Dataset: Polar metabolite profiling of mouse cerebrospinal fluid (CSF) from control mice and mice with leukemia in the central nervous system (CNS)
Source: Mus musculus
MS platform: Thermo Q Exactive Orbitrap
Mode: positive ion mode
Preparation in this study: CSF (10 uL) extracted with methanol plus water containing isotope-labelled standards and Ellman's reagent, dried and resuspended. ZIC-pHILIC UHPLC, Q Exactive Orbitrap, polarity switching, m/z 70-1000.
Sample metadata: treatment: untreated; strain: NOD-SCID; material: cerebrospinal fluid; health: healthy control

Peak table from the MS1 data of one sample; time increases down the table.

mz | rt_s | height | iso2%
199.107 | 648 | 2.0e6 | -
272.076 | 648 | 1.6e6 | -
328.086 | 648 | 1.3e6 | -
306.081 | 648 | 1.3e6 | -
387.091 | 648 | 8.4e5 | -
356.118 | 648 | 7.8e5 | -
335.072 | 648 | 7.8e5 | -
316.065 | 648 | 5.7e5 | -
424.144 | 648 | 4.5e5 | -
205.154 | 648 | 4.4e5 | -
346.076 | 648 | 4.3e5 | -
333.042 | 648 | 3.9e5 | -
466.118 | 648 | 3.5e5 | -
357.081 | 648 | 3.4e5 | -
333.081 | 648 | 3.3e5 | -
430.097 | 648 | 3.2e5 | -
207.061 | 648 | 3.1e5 | -
442.155 | 648 | 2.8e5 | -
253.102 | 648 | 2.6e5 | -
331.065 | 648 | 2.3e5 | -
250.055 | 648 | 2.2e5 | -
156.085 | 648 | 2.1e5 | -
412.144 | 648 | 2.1e5 | -
137.071 | 650 | 1.7e6 | -
277.102 | 650 | 1.5e6 | -
249.108 | 650 | 1.2e6 | -
334.076 | 650 | 7.9e5 | -
346.233 | 650 | 5.8e5 | -
266.149 | 650 | 4.9e5 | -
347.071 | 651 | 1.2e6 | -
319.076 | 651 | 4.8e5 | -
418.097 | 651 | 4.7e5 | -
440.139 | 651 | 4.1e5 | -
198.039 | 651 | 2.4e5 | -
344.225 | 651 | 2.4e5 | -
462.123 | 651 | 2.3e5 | -
349.087 | 651 | 2.1e5 | -
197.092 | 653 | 9.0e5 | -
420.112 | 653 | 8.7e5 | -
432.112 | 653 | 6.2e5 | -
124.087 | 653 | 4.7e5 | -
457.202 | 653 | 4.2e5 | -
696.254 | 653 | 3.7e5 | -
268.044 | 653 | 3.2e5 | -
238.055 | 653 | 3.0e5 | -
384.092 | 653 | 2.4e5 | -
508.129 | 653 | 2.3e5 | -
315.081 | 653 | 2.1e5 | -
233.113 | 654 | 3.0e6 | -
309.128 | 654 | 2.3e6 | -
342.139 | 654 | 2.0e6 | -
190.107 | 654 | 1.4e6 | -
326.217 | 654 | 1.1e6 | -
264.107 | 656 | 5.9e5 | -
383.128 | 656 | 3.3e5 | -
164.092 | 656 | 2.9e5 | -
408.160 | 657 | 7.0e5 | -
175.144 | 657 | 6.9e5 | -
412.108 | 657 | 3.8e5 | -
117.102 | 657 | 2.7e5 | -
353.118 | 657 | 2.6e5 | -
318.092 | 659 | 1.1e6 | -
294.117 | 659 | 7.2e5 | -
340.123 | 659 | 5.6e5 | -
349.123 | 659 | 4.9e5 | -
122.085 | 659 | 2.6e5 | -
348.055 | 661 | 8.3e5 | -
385.085 | 661 | 7.6e5 | -
124.087 | 661 | 3.9e5 | -
246.060 | 662 | 2.3e6 | -
338.071 | 662 | 1.0e6 | -
249.060 | 662 | 7.9e5 | -
161.055 | 662 | 7.6e5 | -
298.055 | 662 | 6.3e5 | -
484.129 | 662 | 5.5e5 | -
405.065 | 662 | 2.5e5 | -
375.102 | 662 | 2.1e5 | -
203.150 | 664 | 2.9e6 | -
282.081 | 664 | 1.9e6 | -
261.071 | 664 | 1.4e6 | -
324.092 | 664 | 1.3e6 | -
337.087 | 664 | 1.1e6 | -
387.055 | 664 | 1.1e6 | -
234.060 | 664 | 9.8e5 | -
304.065 | 664 | 9.6e5 | -
408.113 | 664 | 8.4e5 | -
228.050 | 664 | 8.1e5 | -
219.049 | 664 | 5.9e5 | -
424.108 | 664 | 4.2e5 | -
489.084 | 664 | 3.9e5 | -
422.092 | 664 | 3.3e5 | -
167.034 | 664 | 2.9e5 | -
254.065 | 664 | 2.6e5 | -
251.095 | 664 | 2.4e5 | -
452.102 | 664 | 2.3e5 | -
155.034 | 664 | 2.2e5 | -
435.280 | 664 | 2.2e5 | -
386.071 | 664 | 2.2e5 | -
245.029 | 664 | 2.2e5 | -
231.097 | 665 | 3.0e6 | -
231.011 | 665 | 2.0e6 | -
249.107 | 665 | 2.0e6 | -
277.055 | 665 | 1.6e6 | -
277.102 | 665 | 1.6e6 | -
252.992 | 665 | 1.5e6 | -
252.107 | 665 | 1.4e6 | -
406.097 | 665 | 6.8e5 | -
200.040 | 665 | 6.1e5 | -
213.039 | 665 | 4.5e5 | -
295.113 | 665 | 4.1e5 | -
233.076 | 665 | 3.1e5 | -
370.097 | 665 | 3.0e5 | -
456.134 | 665 | 2.6e5 | -
476.033 | 665 | 2.5e5 | -
401.069 | 665 | 2.5e5 | -
442.118 | 665 | 2.2e5 | -
363.091 | 665 | 2.2e5 | -
358.133 | 667 | 2.4e6 | -
442.062 | 667 | 1.7e6 | -
310.076 | 667 | 1.2e6 | -
339.102 | 667 | 1.0e6 | -
312.092 | 667 | 9.7e5 | -
165.051 | 667 | 6.1e5 | -
376.086 | 667 | 6.0e5 | -
354.082 | 667 | 6.0e5 | -
308.060 | 667 | 4.9e5 | -
124.087 | 667 | 4.8e5 | -
388.085 | 667 | 4.6e5 | -
185.044 | 667 | 4.5e5 | -
241.066 | 667 | 4.5e5 | -
351.102 | 667 | 4.3e5 | -
115.039 | 667 | 3.5e5 | -
351.031 | 667 | 3.5e5 | -
393.102 | 667 | 3.1e5 | -
562.155 | 667 | 3.0e5 | -
454.997 | 667 | 3.0e5 | -
261.060 | 667 | 3.0e5 | -
460.107 | 667 | 2.9e5 | -
404.081 | 667 | 2.9e5 | -
458.022 | 667 | 2.7e5 | -
313.051 | 667 | 2.6e5 | -
416.081 | 667 | 2.3e5 | -
226.055 | 669 | 2.7e6 | -
340.086 | 669 | 2.0e6 | -
295.065 | 669 | 1.1e6 | -
198.027 | 669 | 9.8e5 | -
222.060 | 669 | 9.4e5 | -
274.055 | 669 | 8.2e5 | -
292.065 | 669 | 7.4e5 | -
171.040 | 669 | 7.0e5 | -
320.060 | 669 | 6.6e5 | -
231.049 | 669 | 6.1e5 | -
252.071 | 669 | 6.1e5 | -
441.065 | 669 | 6.0e5 | -
141.018 | 669 | 5.6e5 | -
149.023 | 669 | 5.1e5 | -
257.029 | 669 | 5.0e5 | -
364.087 | 669 | 4.9e5 | -
297.021 | 669 | 4.7e5 | -
305.047 | 669 | 4.6e5 | -
317.049 | 669 | 4.3e5 | -
394.097 | 669 | 4.3e5 | -
448.107 | 669 | 4.1e5 | -
286.055 | 669 | 4.1e5 | -
300.091 | 669 | 4.0e5 | -
259.044 | 669 | 3.2e5 | -
381.112 | 669 | 3.0e5 | -
108.044 | 669 | 3.0e5 | -
262.055 | 669 | 2.9e5 | -
231.060 | 669 | 2.7e5 | -
364.097 | 669 | 2.5e5 | -
279.070 | 670 | 4.8e5 | -
250.055 | 670 | 2.8e5 | -
132.077 | 672 | 2.9e6 | -
231.097 | 672 | 2.3e6 | -
252.992 | 672 | 1.4e6 | -
277.102 | 672 | 1.1e6 | -
319.063 | 672 | 6.5e5 | -
191.066 | 673 | 2.4e6 | -
180.050 | 673 | 1.7e6 | -
160.108 | 673 | 1.2e6 | -
268.065 | 673 | 3.4e5 | -
476.102 | 673 | 2.9e5 | -
320.097 | 675 | 1.4e6 | -
218.065 | 675 | 1.3e6 | -
378.102 | 675 | 1.1e6 | -
396.113 | 675 | 7.6e5 | -
366.085 | 675 | 4.5e5 | -
447.018 | 675 | 3.9e5 | -
221.149 | 675 | 3.6e5 | -
361.075 | 675 | 3.4e5 | -
338.107 | 677 | 1.7e6 | -
164.091 | 677 | 2.1e5 | -
280.065 | 678 | 9.2e5 | -
352.086 | 678 | 7.3e5 | -
333.042 | 678 | 3.3e5 | -
289.053 | 678 | 2.6e5 | -
464.102 | 678 | 2.4e5 | -
302.048 | 678 | 2.4e5 | -
173.055 | 678 | 2.1e5 | -
